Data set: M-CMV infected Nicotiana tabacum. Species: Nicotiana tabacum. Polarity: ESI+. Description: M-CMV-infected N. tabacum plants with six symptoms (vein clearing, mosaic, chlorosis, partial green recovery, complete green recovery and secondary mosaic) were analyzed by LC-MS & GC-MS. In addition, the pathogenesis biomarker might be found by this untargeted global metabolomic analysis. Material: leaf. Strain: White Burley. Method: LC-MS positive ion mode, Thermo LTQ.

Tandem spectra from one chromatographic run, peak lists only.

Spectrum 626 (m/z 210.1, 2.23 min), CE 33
mz, Height
191.1, 292
192.1, 999
193.0, 424

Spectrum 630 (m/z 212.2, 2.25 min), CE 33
mz, Height
192.0, 279
193.1, 999
194.0, 628
195.0, 60

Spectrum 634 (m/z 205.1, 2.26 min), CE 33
mz, Height
188.0, 999

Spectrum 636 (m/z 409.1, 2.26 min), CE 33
mz, Height
146.1, 40
188.1, 369
205.0, 999

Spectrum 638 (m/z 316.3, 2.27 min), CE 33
mz, Height
101.9, 999
103.0, 28
114.8, 27
123.0, 306
123.9, 23
128.0, 42
133.0, 27
184.1, 87
185.2, 11
255.0, 38
260.1, 14

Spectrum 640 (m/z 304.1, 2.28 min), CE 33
mz, Height
111.0, 20
199.0, 199
257.3, 16
258.1, 125
259.2, 43
260.0, 11
276.5, 12
277.2, 21
285.3, 50
286.2, 125
286.8, 999
288.0, 24

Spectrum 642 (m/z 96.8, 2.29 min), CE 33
mz, Height
95.9, 565
97.0, 999

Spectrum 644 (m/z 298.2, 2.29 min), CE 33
mz, Height
96.8, 15
135.9, 999
137.0, 35
144.9, 25
162.9, 74
166.1, 12

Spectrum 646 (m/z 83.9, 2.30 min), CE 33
mz, Height
55.0, 1
74.0, 1
83.9, 999

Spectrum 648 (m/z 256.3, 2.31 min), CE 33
mz, Height
237.3, 16
239.2, 999

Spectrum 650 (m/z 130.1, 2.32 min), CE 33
mz, Height
73.9, 30
130.0, 999

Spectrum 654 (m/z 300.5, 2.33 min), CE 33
mz, Height
102.0, 49
123.0, 51
130.2, 23
159.2, 25
176.0, 13
193.2, 999
194.3, 16
202.1, 10
206.3, 20
216.2, 120
217.2, 13
234.3, 98
283.2, 19

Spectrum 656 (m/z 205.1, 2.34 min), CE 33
mz, Height
72.0, 31
84.1, 24
89.0, 21
109.1, 15
122.2, 12
135.0, 14
144.1, 55
145.0, 11
149.0, 144
159.1, 17
161.1, 29
162.1, 10
163.2, 16
169.2, 106
170.2, 257
171.9, 20
173.0, 13
174.0, 23
176.1, 15
177.1, 17
178.1, 62
186.0, 506
187.0, 999
188.0, 169
196.0, 18
196.7, 241

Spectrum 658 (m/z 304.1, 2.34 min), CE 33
mz, Height
111.0, 18
199.1, 161
271.1, 12
272.0, 10
285.4, 43
286.9, 999

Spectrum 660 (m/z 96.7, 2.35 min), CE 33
mz, Height
96.0, 672
96.9, 999

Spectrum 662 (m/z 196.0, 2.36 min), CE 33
mz, Height
121.0, 14
163.2, 131
163.9, 999
177.1, 37
178.2, 40
179.2, 31
181.3, 16
182.0, 37

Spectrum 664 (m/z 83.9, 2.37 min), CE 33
mz, Height
83.0, 24
83.9, 999

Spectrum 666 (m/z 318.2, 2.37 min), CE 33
mz, Height
121.0, 45
162.7, 16
179.1, 52
180.1, 65
187.2, 153
205.0, 724
223.0, 16
229.1, 329
247.1, 562
265.1, 999
282.3, 14
283.1, 35
300.9, 723

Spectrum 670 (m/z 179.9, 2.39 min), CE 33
mz, Height
73.9, 12
120.1, 10
122.1, 28
123.1, 28
131.5, 29
132.1, 175
133.0, 628
134.0, 372
135.1, 40
136.1, 18
137.1, 15
144.1, 12
145.0, 18
146.8, 57
148.0, 73
151.0, 60
152.0, 59
153.0, 13
161.0, 126
162.0, 183
163.1, 999
180.2, 28

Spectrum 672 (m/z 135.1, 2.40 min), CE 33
mz, Height
72.8, 101
89.0, 999
90.8, 12
107.0, 38
115.9, 12
116.9, 154
135.1, 281

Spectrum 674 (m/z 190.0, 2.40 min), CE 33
mz, Height
155.1, 17
173.0, 999

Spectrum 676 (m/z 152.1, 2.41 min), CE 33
mz, Height
88.9, 21
104.9, 13
106.9, 26
109.0, 25
119.9, 16
123.0, 458
124.1, 87
125.0, 21
132.2, 14
133.0, 77
134.2, 67
135.0, 999
136.0, 37
151.9, 74

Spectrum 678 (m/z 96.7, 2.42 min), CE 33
mz, Height
95.8, 662
96.9, 999

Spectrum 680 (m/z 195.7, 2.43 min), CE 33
mz, Height
149.1, 13
163.2, 198
163.9, 999
177.1, 57
178.1, 65
179.1, 24
181.6, 48
195.9, 10

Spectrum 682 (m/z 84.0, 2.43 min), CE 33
mz, Height
82.9, 21
83.9, 999

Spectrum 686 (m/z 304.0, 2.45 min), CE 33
mz, Height
111.0, 21
199.0, 200
218.1, 14
269.1, 11
271.0, 12
272.2, 12
285.5, 46
286.3, 164
286.9, 999

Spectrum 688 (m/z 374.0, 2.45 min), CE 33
mz, Height
145.0, 10
177.1, 227
180.2, 39
195.0, 999
212.0, 16
355.5, 11
357.0, 92

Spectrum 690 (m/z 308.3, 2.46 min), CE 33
mz, Height
200.1, 22
272.3, 999
273.3, 173
280.9, 20

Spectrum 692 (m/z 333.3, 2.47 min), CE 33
mz, Height
148.0, 13
163.0, 17
245.1, 15
271.3, 34
272.3, 13
289.2, 999
290.3, 121

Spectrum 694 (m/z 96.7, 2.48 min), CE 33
mz, Height
68.9, 7
96.9, 999

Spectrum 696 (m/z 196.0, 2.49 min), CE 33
mz, Height
163.3, 199
164.0, 999
172.1, 12
177.0, 44
178.0, 35
179.0, 30
181.7, 61

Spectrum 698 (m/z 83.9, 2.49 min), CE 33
mz, Height
83.0, 31
83.9, 999

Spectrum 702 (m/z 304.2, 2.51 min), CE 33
mz, Height
111.0, 14
198.9, 155
225.0, 49
272.0, 10
285.0, 26
286.7, 999

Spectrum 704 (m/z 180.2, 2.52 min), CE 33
mz, Height
121.1, 16
123.1, 16
132.1, 182
133.0, 883
134.0, 999
135.0, 178
136.9, 13
145.0, 23
147.0, 22
148.0, 47
149.0, 26
151.1, 29
152.0, 17
153.1, 17
161.0, 97
162.1, 155
163.1, 855
180.2, 36

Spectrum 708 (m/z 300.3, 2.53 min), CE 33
mz, Height
283.3, 999

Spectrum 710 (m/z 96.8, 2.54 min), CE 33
mz, Height
95.8, 748
96.9, 999

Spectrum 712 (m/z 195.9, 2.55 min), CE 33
mz, Height
163.1, 136
163.9, 999
177.1, 49
178.1, 48
179.1, 32
181.7, 52

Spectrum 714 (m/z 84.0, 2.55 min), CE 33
mz, Height
83.1, 29
83.9, 999

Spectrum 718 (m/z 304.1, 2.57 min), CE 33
mz, Height
111.0, 17
165.1, 25
199.0, 171
271.9, 13
285.2, 29
286.8, 999

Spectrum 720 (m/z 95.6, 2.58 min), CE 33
mz, Height
94.9, 927
95.9, 999

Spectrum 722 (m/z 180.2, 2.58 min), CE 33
mz, Height
123.1, 25
132.0, 150
133.0, 792
133.9, 913
135.0, 182
136.1, 10
137.1, 19
145.0, 28
146.9, 25
148.1, 63
149.0, 19
151.2, 34
152.1, 23
153.1, 12
161.1, 95
162.2, 170
163.1, 999
164.1, 11
180.1, 19

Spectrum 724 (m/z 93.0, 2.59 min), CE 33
mz, Height
59.8, 10
60.8, 259
74.9, 49
80.9, 10
93.2, 999

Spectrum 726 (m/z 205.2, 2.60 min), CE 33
mz, Height
95.0, 12
109.1, 11
121.1, 10
135.0, 11
148.9, 128
159.0, 20
169.1, 98
170.1, 279
171.9, 11
173.0, 18
174.0, 63
177.1, 16
186.1, 439
187.0, 999
188.0, 93

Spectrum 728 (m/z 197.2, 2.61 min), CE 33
mz, Height
151.1, 47
163.8, 94
165.0, 19
178.0, 44
179.0, 999

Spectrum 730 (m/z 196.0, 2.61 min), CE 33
mz, Height
88.9, 21
133.0, 20
134.0, 37
135.1, 26
136.0, 27
137.0, 13
138.0, 17
139.2, 12
143.9, 18
148.2, 14
149.2, 43
150.1, 75
151.1, 22
152.1, 18
158.9, 12
161.1, 10
162.9, 389
163.9, 999
167.0, 41
168.1, 45
177.0, 191
177.9, 839
179.1, 148
181.7, 70

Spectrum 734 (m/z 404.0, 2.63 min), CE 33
mz, Height
175.0, 10
180.1, 45
207.1, 213
225.0, 999
386.5, 44

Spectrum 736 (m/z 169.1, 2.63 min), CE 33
mz, Height
150.3, 72
151.1, 999

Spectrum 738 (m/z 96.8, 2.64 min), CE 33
mz, Height
68.0, 6
97.0, 999

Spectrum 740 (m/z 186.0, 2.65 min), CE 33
mz, Height
110.0, 999
111.0, 72
138.9, 25
156.9, 49
167.0, 384
168.0, 46
169.1, 13

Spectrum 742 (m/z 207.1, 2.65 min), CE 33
mz, Height
99.0, 46
105.0, 110
122.9, 136
130.0, 180
130.7, 69
134.1, 105
135.9, 39
137.2, 90
145.0, 48
146.9, 51
148.9, 225
150.1, 112
151.2, 52
161.0, 159
163.0, 85
171.0, 106
171.9, 37
173.8, 493
175.0, 74
177.0, 46
179.0, 62
188.1, 565
189.1, 999
190.1, 496
191.3, 68
191.9, 115
198.2, 972
207.2, 99

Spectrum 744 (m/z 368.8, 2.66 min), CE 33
mz, Height
110.0, 59
167.1, 13
185.1, 999
